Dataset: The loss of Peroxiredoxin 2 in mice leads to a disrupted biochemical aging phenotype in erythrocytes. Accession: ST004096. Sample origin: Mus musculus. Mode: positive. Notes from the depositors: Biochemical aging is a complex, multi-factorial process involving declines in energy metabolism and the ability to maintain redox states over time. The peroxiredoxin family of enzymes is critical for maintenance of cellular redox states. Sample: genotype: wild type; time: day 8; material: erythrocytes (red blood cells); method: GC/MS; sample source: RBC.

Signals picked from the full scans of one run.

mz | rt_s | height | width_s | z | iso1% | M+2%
160.3 | 374 | 1.2e5 | 2 | - | - | -
115.8 | 374 | 8.9e4 | 1 | - | - | -
144.1 | 374 | 8.0e4 | 2 | - | - | -
142.7 | 374 | 7.5e4 | 2 | - | - | -
100.1 | 374 | 1.6e5 | 1 | - | - | -
188.3 | 374 | 6.6e4 | 2 | - | - | -
59.2 | 375 | 7.9e4 | 2 | - | - | -
197.2 | 375 | 2.1e5 | 1 | 1 | 14 | 8
212.2 | 375 | 1.1e5 | 1 | 1 | 25 | -
169.4 | 375 | 7.2e4 | 2 | - | - | -
188.2 | 376 | 7.3e4 | 2 | - | - | -
192.1 | 377 | 9.0e4 | 2 | - | - | -
68.3 | 378 | 7.2e4 | 1 | - | - | -
68.8 | 378 | 1.5e5 | 3 | - | - | -
126.0 | 379 | 6.5e4 | 2 | - | - | -
117.0 | 379 | 6.5e4 | 2 | - | - | -
300.2 | 379 | 6.3e4 | 3 | - | - | -
170.0 | 379 | 7.6e4 | 1 | - | - | -
66.0 | 379 | 6.4e4 | 1 | - | - | -
86.1 | 380 | 1.5e5 | 1 | - | - | -
114.1 | 380 | 1.2e5 | 2 | - | - | -
188.2 | 380 | 8.6e4 | 2 | - | - | -
133.0 | 380 | 8.5e4 | 4 | - | - | -
189.2 | 380 | 2.1e5 | 1 | - | - | -
221.2 | 380 | 1.4e5 | 2 | 1 | 17 | 13
191.2 | 380 | 1.3e5 | 1 | - | - | -
263.2 | 380 | 9.9e4 | 1 | - | - | -
133.2 | 380 | 8.2e4 | 2 | - | - | -
221.9 | 380 | 8.4e4 | 2 | 1 | 20 | -
148.8 | 380 | 7.0e4 | 2 | - | - | -
267.2 | 380 | 6.1e4 | 1 | - | - | -
281.3 | 381 | 7.0e4 | 1 | - | - | -
169.0 | 382 | 1.2e5 | 1 | - | - | -
57.1 | 382 | 8.0e4 | 2 | - | - | -
169.5 | 382 | 1.1e5 | 2 | - | - | -
206.3 | 384 | 1.2e5 | 2 | - | - | -
133.2 | 384 | 6.2e4 | 1 | - | - | -
86.2 | 385 | 1.3e5 | 2 | - | - | -
281.3 | 385 | 7.1e4 | 2 | - | - | -
58.1 | 385 | 2.3e5 | 2 | - | - | -
170.1 | 385 | 1.1e5 | 2 | - | - | -
131.1 | 385 | 7.6e4 | 2 | - | - | -
316.2 | 385 | 2.3e5 | 1 | - | - | -
174.2 | 385 | 1.5e5 | 1 | - | - | -
151.0 | 385 | 1.3e5 | 1 | - | - | -
100.1 | 385 | 1.1e5 | 1 | - | - | -
146.2 | 385 | 9.6e4 | 3 | - | - | -
108.3 | 385 | 8.5e4 | 1 | - | - | -
155.0 | 385 | 7.6e4 | 1 | - | - | -
178.1 | 385 | 7.1e4 | 1 | - | - | -
135.0 | 385 | 6.8e4 | 2 | - | - | -
267.2 | 385 | 6.2e4 | 2 | - | - | -
110.1 | 385 | 1.2e5 | 2 | - | - | -
109.3 | 385 | 1.1e5 | 1 | - | - | -
317.1 | 385 | 8.4e4 | 1 | - | - | -
188.0 | 385 | 6.4e4 | 1 | - | - | -
132.9 | 386 | 1.0e5 | 3 | - | - | -
119.8 | 386 | 7.5e4 | 2 | - | - | -
71.3 | 386 | 7.0e4 | 2 | - | - | -
188.5 | 386 | 6.1e4 | 2 | - | - | -
216.1 | 386 | 1.0e5 | 2 | - | - | -
59.1 | 386 | 7.8e4 | 4 | - | - | -
66.1 | 386 | 7.8e4 | 3 | - | - | -
197.3 | 387 | 1.4e5 | 1 | - | - | -
120.2 | 387 | 6.7e4 | 1 | - | - | -
195.0 | 387 | 2.2e5 | 2 | 1 | 20 | -
78.2 | 387 | 7.6e4 | 2 | - | - | -
205.2 | 387 | 6.2e4 | 1 | - | - | -
110.1 | 388 | 2.0e5 | 2 | - | - | -
53.1 | 388 | 1.2e5 | 1 | - | - | -
81.2 | 388 | 1.0e5 | 1 | - | - | -
127.0 | 388 | 1.0e5 | 2 | - | - | -
151.7 | 388 | 7.7e4 | 2 | - | - | -
193.1 | 388 | 7.3e4 | 2 | - | - | -
206.1 | 388 | 6.6e4 | 2 | - | - | -
209.2 | 388 | 2.9e5 | 1 | 1 | 24 | -
58.2 | 388 | 2.9e5 | 1 | - | - | -
54.1 | 388 | 2.7e5 | 1 | - | - | -
195.2 | 388 | 2.5e5 | 2 | 1 | 18 | -
57.1 | 388 | 2.2e5 | 1 | - | - | -
55.2 | 388 | 2.1e5 | 1 | - | - | -
67.0 | 388 | 2.0e5 | 1 | - | - | -
97.1 | 388 | 1.7e5 | 1 | - | - | -
167.1 | 388 | 1.2e5 | 1 | - | - | -
152.2 | 388 | 1.2e5 | 1 | - | - | -
126.1 | 388 | 1.1e5 | 1 | - | - | -
83.1 | 388 | 1.0e5 | 2 | - | - | -
80.0 | 388 | 1.0e5 | 2 | - | - | -
95.2 | 388 | 8.4e4 | 2 | - | - | -
149.1 | 388 | 7.8e4 | 2 | - | - | -
93.1 | 388 | 7.2e4 | 2 | - | - | -
221.1 | 388 | 6.5e4 | 2 | - | - | -
194.5 | 388 | 6.2e4 | 2 | - | - | -
341.1 | 388 | 2.3e5 | 2 | 1 | 28 | 16
223.3 | 388 | 2.0e5 | 2 | - | - | -
429.3 | 388 | 1.1e5 | 2 | - | - | -
222.2 | 388 | 8.3e4 | 1 | - | - | -
145.8 | 388 | 6.1e4 | 2 | - | - | -
206.6 | 389 | 2.6e5 | 3 | - | - | -
133.2 | 389 | 9.3e4 | 2 | - | - | -
